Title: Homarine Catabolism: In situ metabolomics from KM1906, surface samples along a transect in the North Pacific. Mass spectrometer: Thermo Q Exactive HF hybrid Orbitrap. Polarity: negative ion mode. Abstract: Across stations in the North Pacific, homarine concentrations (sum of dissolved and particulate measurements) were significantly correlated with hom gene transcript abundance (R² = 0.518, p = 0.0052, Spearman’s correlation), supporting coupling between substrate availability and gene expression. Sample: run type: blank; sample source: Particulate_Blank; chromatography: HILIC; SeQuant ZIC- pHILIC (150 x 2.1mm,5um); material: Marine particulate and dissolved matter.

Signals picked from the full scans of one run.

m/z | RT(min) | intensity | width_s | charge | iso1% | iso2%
148.051 | 12.46 | 1.7e5 | 6 | - | - | -
110.035 | 12.46 | 1.0e5 | 9 | - | - | -
94.963 | 12.46 | 1.0e5 | 12 | - | - | -
90.009 | 12.46 | 8.1e4 | 13 | - | - | -
206.163 | 12.46 | 5.8e4 | 20 | - | - | -
100.039 | 12.46 | 5.4e4 | 5 | - | - | -
119.024 | 12.46 | 4.6e4 | 15 | - | - | -
93.033 | 12.48 | 2.1e5 | 73 | - | - | -
82.029 | 12.48 | 2.0e5 | 5 | - | - | -
81.045 | 12.48 | 1.1e5 | 5 | - | - | -
374.115 | 12.48 | 7.2e4 | 11 | - | - | -
471.943 | 12.48 | 4.9e4 | 10 | - | - | -
377.117 | 12.48 | 4.2e4 | 10 | - | - | -
433.109 | 12.49 | 6.5e4 | 10 | - | - | -
123.048 | 12.49 | 4.8e4 | 12 | - | - | -
293.176 | 12.51 | 3.9e4 | 5 | - | - | -
147.029 | 12.52 | 1.5e5 | 30 | - | - | -
375.131 | 12.52 | 5.9e4 | 13 | - | - | -
102.026 | 12.54 | 8.1e4 | 18 | - | - | -
257.948 | 12.54 | 5.9e4 | 24 | - | - | -
230.955 | 12.57 | 5.7e4 | 14 | - | - | -
220.944 | 12.57 | 5.3e4 | 26 | - | - | -
71.013 | 12.57 | 5.2e4 | 9 | - | - | -
103.998 | 12.58 | 5.3e4 | 45 | - | - | -
138.913 | 12.58 | 5.0e4 | 7 | - | - | -
65.013 | 12.60 | 2.9e5 | 6 | - | - | -
66.008 | 12.60 | 2.6e5 | 5 | - | - | -
81.045 | 12.60 | 1.7e5 | 9 | - | - | -
108.019 | 12.60 | 1.3e5 | 7 | - | - | -
149.046 | 12.60 | 7.5e4 | 10 | - | - | -
97.040 | 12.60 | 6.9e4 | 6 | - | - | -
67.029 | 12.60 | 6.3e4 | 4 | - | - | -
94.931 | 12.60 | 5.8e4 | 17 | - | - | -
190.073 | 12.60 | 5.7e4 | 9 | - | - | -
161.045 | 12.60 | 5.4e4 | 12 | - | - | -
227.057 | 12.60 | 5.1e4 | 23 | - | - | -
137.035 | 12.60 | 5.1e4 | 6 | - | - | -
250.922 | 12.61 | 5.5e4 | 6 | - | - | -
212.132 | 12.63 | 9.0e4 | 24 | - | - | -
136.978 | 12.63 | 8.7e4 | 5 | - | - | -
146.024 | 12.63 | 8.4e4 | 25 | - | - | -
212.240 | 12.63 | 7.0e4 | 13 | - | - | -
123.534 | 12.63 | 4.7e4 | 48 | - | - | -
125.035 | 12.64 | 8.3e4 | 10 | - | - | -
272.925 | 12.64 | 5.5e4 | 11 | - | - | -
188.954 | 12.64 | 5.5e4 | 17 | - | - | -
187.097 | 12.64 | 4.6e4 | 13 | - | - | -
114.935 | 12.67 | 7.6e4 | 45 | - | - | -
227.265 | 12.67 | 7.4e4 | 14 | - | - | -
232.931 | 12.67 | 4.5e4 | 8 | - | - | -
107.037 | 12.67 | 3.9e4 | 6 | - | - | -
195.905 | 12.69 | 4.2e4 | 14 | - | - | -
173.977 | 12.70 | 7.4e4 | 50 | - | - | -
92.024 | 12.72 | 2.6e5 | 4 | - | - | -
65.013 | 12.72 | 2.5e5 | 4 | - | - | -
68.013 | 12.72 | 2.1e5 | 5 | - | - | -
163.062 | 12.72 | 1.7e5 | 4 | - | - | -
122.035 | 12.72 | 1.6e5 | 5 | - | - | -
82.029 | 12.72 | 1.6e5 | 5 | - | - | -
96.008 | 12.72 | 7.3e4 | 28 | - | - | -
190.918 | 12.72 | 6.8e4 | 49 | - | - | -
173.046 | 12.72 | 6.5e4 | 11 | - | - | -
97.040 | 12.72 | 5.9e4 | 5 | - | - | -
202.073 | 12.72 | 4.2e4 | 10 | - | - | -
212.235 | 12.73 | 1.2e5 | 5 | - | - | -
141.965 | 12.75 | 6.6e4 | 74 | - | - | -
102.055 | 12.75 | 4.1e4 | 15 | - | - | -
238.949 | 12.76 | 4.8e4 | 10 | - | - | -
264.911 | 12.78 | 6.0e4 | 5 | - | - | -
270.066 | 12.82 | 9.6e4 | 117 | - | - | -
103.998 | 12.82 | 6.5e4 | 29 | - | - | -
235.121 | 12.82 | 5.4e4 | 23 | - | - | -
293.176 | 12.82 | 4.4e4 | 9 | - | - | -
114.019 | 12.84 | 8.4e4 | 24 | - | - | -
180.958 | 12.84 | 6.1e4 | 38 | - | - | -
114.973 | 12.84 | 5.1e4 | 35 | - | - | -
166.951 | 12.84 | 4.5e4 | 9 | - | - | -
192.972 | 12.85 | 2.9e5 | 164 | - | - | -
61.998 | 12.85 | 2.0e5 | 347 | - | - | -
228.070 | 12.85 | 5.0e4 | 17 | - | - | -
196.946 | 12.87 | 5.9e4 | 8 | - | - | -
257.948 | 12.87 | 4.8e4 | 12 | - | - | -
200.953 | 12.87 | 4.1e4 | 11 | - | - | -
134.071 | 12.87 | 4.0e4 | 7 | - | - | -
164.939 | 12.87 | 4.0e4 | 24 | - | - | -
121.028 | 12.88 | 2.7e5 | 26 | - | - | -
203.936 | 12.88 | 3.9e4 | 13 | - | - | -
68.013 | 12.90 | 2.5e5 | 7 | - | - | -
65.013 | 12.90 | 2.1e5 | 13 | - | - | -
82.040 | 12.90 | 1.6e5 | 8 | - | - | -
202.073 | 12.90 | 8.2e4 | 5 | - | - | -
74.024 | 12.90 | 6.6e4 | 27 | - | - | -
108.056 | 12.90 | 4.6e4 | 5 | - | - | -
82.029 | 12.91 | 1.9e5 | 24 | - | - | -
107.024 | 12.91 | 1.2e5 | 13 | - | - | -
195.947 | 12.93 | 5.9e4 | 15 | - | - | -
183.945 | 12.93 | 5.0e4 | 25 | - | - | -
61.001 | 12.94 | 3.1e5 | 4 | - | - | -
250.922 | 12.94 | 6.1e4 | 15 | - | - | -
190.073 | 12.94 | 5.5e4 | 12 | - | - | -
135.035 | 12.94 | 5.1e4 | 13 | - | - | -
200.094 | 12.94 | 4.5e4 | 16 | - | - | -
227.266 | 12.96 | 7.6e4 | 67 | - | - | -
100.039 | 12.96 | 6.7e4 | 9 | - | - | -
263.912 | 12.96 | 5.9e4 | 43 | - | - | -
188.954 | 12.96 | 4.7e4 | 6 | - | - | -
131.035 | 12.98 | 2.8e5 | 4 | - | - | -
120.056 | 12.98 | 2.6e5 | 13 | - | - | -
148.051 | 12.98 | 2.4e5 | 13 | - | - | -
171.067 | 12.98 | 2.4e5 | 5 | - | - | -
157.051 | 12.98 | 2.2e5 | 8 | - | - | -
159.067 | 12.98 | 2.1e5 | 10 | - | - | -
130.040 | 12.98 | 1.8e5 | 17 | - | - | -
90.009 | 12.98 | 1.4e5 | 8 | - | - | -
186.078 | 12.98 | 1.4e5 | 9 | - | - | -
175.062 | 12.98 | 1.3e5 | 12 | - | - | -
138.066 | 12.98 | 1.3e5 | 4 | - | - | -
144.056 | 12.98 | 1.3e5 | 8 | - | - | -
93.008 | 12.98 | 1.2e5 | 17 | - | - | -
187.062 | 12.98 | 1.0e5 | 25 | - | - | -
173.046 | 12.98 | 1.0e5 | 4 | - | - | -
146.071 | 12.98 | 9.6e4 | 17 | - | - | -
119.024 | 12.98 | 9.0e4 | 12 | - | - | -
216.089 | 12.98 | 9.0e4 | 6 | - | - | -
177.077 | 12.98 | 8.2e4 | 38 | - | - | -
133.040 | 12.98 | 8.0e4 | 14 | - | - | -
161.046 | 12.98 | 7.1e4 | 11 | - | - | -
116.024 | 12.98 | 6.7e4 | 11 | - | - | -
152.046 | 12.98 | 6.6e4 | 14 | - | - | -
206.163 | 12.98 | 5.7e4 | 19 | - | - | -
96.056 | 12.98 | 5.7e4 | 20 | - | - | -
185.083 | 12.98 | 5.5e4 | 21 | - | - | -
118.040 | 12.99 | 1.9e5 | 12 | - | - | -
172.062 | 12.99 | 8.4e4 | 10 | - | - | -
181.013 | 12.99 | 5.3e4 | 14 | - | - | -
76.997 | 13.01 | 8.2e4 | 31 | - | - | -
184.937 | 13.01 | 6.6e4 | 14 | - | - | -
129.055 | 13.01 | 5.5e4 | 9 | - | - | -
94.963 | 13.02 | 1.2e5 | 12 | - | - | -
257.948 | 13.02 | 4.7e4 | 11 | - | - | -
143.070 | 13.02 | 4.6e4 | 7 | - | - | -
173.082 | 13.04 | 8.3e4 | 16 | - | - | -
146.035 | 13.04 | 6.7e4 | 15 | - | - | -
160.051 | 13.04 | 6.1e4 | 16 | - | - | -
108.038 | 13.04 | 6.0e4 | 10 | - | - | -
92.024 | 13.05 | 2.3e5 | 17 | - | - | -
121.051 | 13.05 | 2.3e5 | 20 | - | - | -
105.045 | 13.05 | 2.0e5 | 13 | - | - | -
134.035 | 13.05 | 1.9e5 | 14 | - | - | -
65.013 | 13.05 | 1.6e5 | 10 | - | - | -
65.997 | 13.05 | 1.2e5 | 5 | - | - | -
125.035 | 13.05 | 9.5e4 | 12 | - | - | -
157.997 | 13.05 | 9.3e4 | 20 | - | - | -
108.019 | 13.05 | 7.9e4 | 11 | - | - | -
149.046 | 13.05 | 7.4e4 | 24 | - | - | -
111.019 | 13.05 | 6.0e4 | 15 | - | - | -
258.921 | 13.05 | 4.1e4 | 9 | - | - | -
156.000 | 13.07 | 3.2e5 | 104 | - | - | -
191.975 | 13.07 | 2.8e5 | 150 | - | - | -
194.970 | 13.07 | 7.1e4 | 33 | - | - | -
142.962 | 13.07 | 7.0e4 | 151 | - | - | -
93.018 | 13.07 | 6.7e4 | 18 | - | - | -
173.977 | 13.07 | 5.7e4 | 18 | - | - | -
256.424 | 13.07 | 5.4e4 | 8 | - | - | -
208.949 | 13.10 | 1.1e5 | 98 | - | - | -
188.954 | 13.10 | 5.9e4 | 15 | - | - | -
72.992 | 13.10 | 4.8e4 | 5 | - | - | -
300.924 | 13.10 | 4.3e4 | 6 | - | - | -
105.935 | 13.11 | 5.5e4 | 47 | - | - | -
196.946 | 13.11 | 5.0e4 | 12 | - | - | -
136.051 | 13.13 | 1.9e5 | 19 | - | - | -
150.066 | 13.13 | 1.6e5 | 5 | - | - | -
110.035 | 13.13 | 1.5e5 | 5 | - | - | -
123.055 | 13.13 | 1.5e5 | 23 | - | - | -
66.009 | 13.13 | 9.1e4 | 21 | - | - | -
198.078 | 13.13 | 8.8e4 | 24 | - | - | -
61.036 | 13.13 | 6.8e4 | 8 | - | - | -
199.007 | 13.13 | 4.8e4 | 25 | - | - | -
75.995 | 13.13 | 4.3e4 | 9 | - | - | -
97.040 | 13.14 | 6.5e4 | 8 | - | - | -
67.029 | 13.14 | 5.2e4 | 8 | - | - | -
187.097 | 13.14 | 4.3e4 | 4 | - | - | -
256.947 | 13.16 | 1.3e5 | 93 | - | - | -
198.955 | 13.16 | 1.2e5 | 55 | - | - | -
195.947 | 13.16 | 6.8e4 | 8 | - | - | -
230.967 | 13.16 | 6.0e4 | 13 | - | - | -
238.949 | 13.16 | 3.8e4 | 6 | - | - | -
71.013 | 13.17 | 5.6e4 | 23 | - | - | -
112.998 | 13.17 | 5.4e4 | 21 | - | - | -
206.163 | 13.17 | 5.2e4 | 25 | - | - | -
91.021 | 13.19 | 2.4e5 | 76 | - | - | -
134.987 | 13.19 | 4.0e4 | 13 | - | - | -
141.000 | 13.20 | 1.7e5 | 47 | - | - | -
72.992 | 13.22 | 4.6e4 | 7 | - | - | -
228.070 | 13.23 | 6.0e4 | 24 | - | - | -
103.003 | 13.25 | 2.7e5 | 37 | - | - | -
133.013 | 13.25 | 1.6e5 | 36 | - | - | -
192.976 | 13.25 | 4.0e4 | 14 | - | - | -
114.973 | 13.26 | 4.2e4 | 9 | - | - | -
134.985 | 13.28 | 5.5e4 | 85 | - | - | -
